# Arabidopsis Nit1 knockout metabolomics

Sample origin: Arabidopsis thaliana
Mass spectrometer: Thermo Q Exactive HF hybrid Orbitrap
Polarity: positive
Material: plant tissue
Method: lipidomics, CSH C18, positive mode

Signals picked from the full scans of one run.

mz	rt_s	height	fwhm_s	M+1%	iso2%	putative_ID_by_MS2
301.1414	490	1.1e7	5	17	2
149.0235	493	3.5e7	9	-	-	C8H5O3+
694.6721	493	5.0e6	3	42	13
832.7038	496	3.5e7	4	60	18	C51H94NO7+
397.3833	496	1.5e7	4	32	5
837.6590	498	1.4e7	4	53	18
856.6802	498	8.5e6	4	50	-	PE 44:2, C49H94NO8P [M+H]+
537.4449	499	9.6e7	5	38	8
581.4361	499	9.5e6	5	42	-	C41H57O2+
536.4383	499	6.4e7	6	-	-
535.4308	499	6.6e6	4	-	-
681.6351	500	7.2e6	4	58	17
721.6268	500	5.2e6	3	59	15
716.6717	500	7.7e7	4	54	15
980.2799	505	1.6e8	3	95	88
149.0235	506	3.8e7	4	-	-	C8H5O3+
941.6527	507	6.4e6	3	73	24
886.6150	508	4.4e6	4	70	22
864.6337	509	1.5e7	4	64	22
817.6119	510	5.4e6	4	55	15
890.7247	511	1.8e7	4	62	21
812.6565	511	1.3e7	4	59	18
895.6799	511	8.2e6	4	58	19
149.0236	513	4.3e7	10	8	-	C8H5O3+
149.0236	520	4.0e7	11	-	-	C8H5O3+
768.6666	522	1.4e7	4	56	18
1054.2992	533	1.2e8	4	103	101
149.0236	533	3.8e7	6	9	-	C8H5O3+
866.7272	533	4.4e6	2	66	21	TG 52:7, C55H92O6 [M+NH4]+
897.6956	535	1.4e7	5	63	21	C57H94O6 [M+Na]+
892.7405	535	3.5e7	4	63	21	TG 54:8, C57H94O6 [M+NH4]+
149.0236	541	3.5e7	3	-	-	C8H5O3+
149.0236	542	4.1e7	3	-	-	C8H5O3+
141.0006	543	4.6e6	50	7	5
784.7345	549	1.2e7	4	61	18
149.0236	550	4.0e7	7	-	-	C8H5O3+
301.1415	550	1.4e7	20	18	-
1128.3179	555	8.3e7	4	108	-
771.6058	557	9.8e6	5	58	16
766.6509	558	1.6e8	4	59	17
749.6242	558	5.1e6	4	66	18
894.7558	560	3.7e7	3	62	20
868.7402	560	1.0e7	4	60	20	TG 52:6, C55H94O6 [M+NH4]+
899.7112	560	1.0e7	4	65	22
149.0236	564	4.2e7	10	-	-	C8H5O3+
149.0236	570	3.9e7	3	-	-	C8H5O3+
149.0236	575	3.6e7	5	-	-	C8H5O3+
149.0236	581	4.4e7	8	9	-	C8H5O3+
870.7561	582	7.5e6	3	58	19	TG 52:5, C55H96O6 [M+NH4]+
875.7115	582	4.2e6	4	60	19
896.7718	583	9.0e6	4	69	22	TG 54:6, C57H98O6 [M+NH4]+
901.7269	583	5.4e6	4	64	18
149.0236	586	3.6e7	2	-	-	C8H5O3+
149.0236	587	4.2e7	4	9	-	C8H5O3+
141.0006	588	4.4e6	39	7	-
149.0236	593	3.9e7	6	8	-	C8H5O3+
149.0236	598	4.1e7	3	9	-	C8H5O3+
149.0236	606	4.8e7	9	9	-	C8H5O3+
149.0236	609	3.6e7	2	-	-	C8H5O3+
149.0236	611	4.5e7	6	9	-	C8H5O3+
692.6354	619	4.8e6	4	49	16	C47H82NO2+
840.7608	619	4.1e6	4	63	20
149.0236	619	3.9e7	5	-	-	C8H5O3+
149.0236	628	5.3e7	9	9	-	C8H5O3+
301.1415	628	2.1e7	136	18	2
413.2668	628	5.9e6	49	-	-
149.0236	637	4.5e7	6	-	-	C8H5O3+
150.0269	639	4.0e6	3	-	-
149.0236	641	4.3e7	3	-	-	C8H5O3+
397.3835	642	4.8e6	3	32	4
545.5091	644	6.5e6	5	42	10
149.0236	645	4.3e7	3	9	-	C8H5O3+
141.0006	653	4.6e6	71	8	-
149.0236	655	4.2e7	9	9	-	C8H5O3+
869.8342	657	1.7e7	4	59	18
874.7894	657	7.8e6	4	56	18
149.0236	659	4.1e7	3	-	-	C8H5O3+
149.0236	662	4.6e7	3	-	-	C8H5O3+
545.5091	663	6.0e6	4	43	9
818.7764	663	5.1e6	4	68	20
149.0236	666	4.5e7	3	-	-	C8H5O3+
149.0236	668	4.2e7	3	8	1	C8H5O3+
545.5090	669	1.1e7	4	42	8
1020.8760	669	4.1e6	5	73	27
141.0006	670	4.6e6	24	-	-
149.0236	671	5.4e7	11	9	-	C8H5O3+
150.0269	675	4.1e6	3	-	-
722.6823	676	4.3e6	3	54	17
367.3364	677	1.1e7	3	31	3
149.0236	682	4.8e7	5	-	-	C8H5O3+
150.0269	683	4.3e6	14	-	-
141.0006	693	4.8e6	15	-	-
150.0269	696	4.1e6	4	4	-
369.3414	699	6.7e6	2	-	-
369.3305	700	7.1e6	5	-	-
369.3521	701	1.2e9	4	30	4	C27H45+
724.6981	701	4.5e8	4	53	15	CE 22:1, C49H86O2 [M+NH4]+
729.6529	701	2.5e7	6	57	16
1076.0158	701	1.6e7	4	76	34
161.1326	701	6.8e6	4	-	-	C12H17+
243.2110	701	6.0e6	4	22	-	C18H27+
147.1170	701	4.7e6	4	9	-	C11H15+
175.1484	701	4.4e6	5	17	-	C13H19+
181.1710	701	4.3e6	4	15	-
149.0236	705	4.7e7	13	-	-	C8H5O3+
149.0235	706	6.7e7	6	8	-	C8H5O3+
301.1414	706	1.9e7	19	18	2
413.2667	706	5.1e6	14	28	-
150.0268	710	5.0e6	5	-	-
141.0006	711	4.5e6	7	-	-
149.0235	713	5.8e7	4	9	-	C8H5O3+
150.0268	719	5.1e6	5	-	-
149.0235	721	6.8e7	6	8	1	C8H5O3+
149.0236	724	6.2e7	3	-	-	C8H5O3+
150.0269	725	5.3e6	5	-	-
942.9015	725	5.0e6	2	64	26
149.0236	727	6.4e7	3	-	-	C8H5O3+
149.0235	728	6.2e7	3	-	-	C8H5O3+
149.0236	734	6.9e7	6	9	-	C8H5O3+
149.0235	740	7.0e7	6	9	-	C8H5O3+
369.3519	742	6.2e7	3	29	4	C27H45+
1027.9795	742	4.7e6	3	76	26
1045.0059	742	2.1e7	3	76	31
1049.9612	742	4.5e6	3	87	33
131.1625	743	4.4e6	9	-	-
149.0235	743	8.8e7	6	8	-	C8H5O3+
391.2848	743	2.3e7	60	27	4
158.0272	747	1.4e7	141	-	-
141.0006	747	4.8e6	57	-	-
131.1625	747	4.5e6	11	-	-
149.0236	749	7.4e7	7	-	-	C8H5O3+
478.3898	749	4.7e6	37	-	-
150.0269	751	7.0e6	13	7	-
131.1629	754	4.0e6	2	-	-
149.0236	755	8.0e7	4	-	-	C8H5O3+
279.1594	757	1.3e8	58	18	2
205.0862	757	2.2e7	58	-	-	C12H13O3+
366.2644	757	1.1e7	45	-	-	C21H36NO4+
149.0236	758	7.0e7	4	-	-	C8H5O3+
130.1592	761	5.1e7	61	9	-	C8H20N+
301.1415	761	1.7e7	12	16	2
228.1053	761	6.7e6	26	-	-	C11H18NO2S+
226.9518	762	8.2e6	2	4	-
186.0584	763	4.6e7	3	7	4
226.9518	765	4.3e6	5	-	-
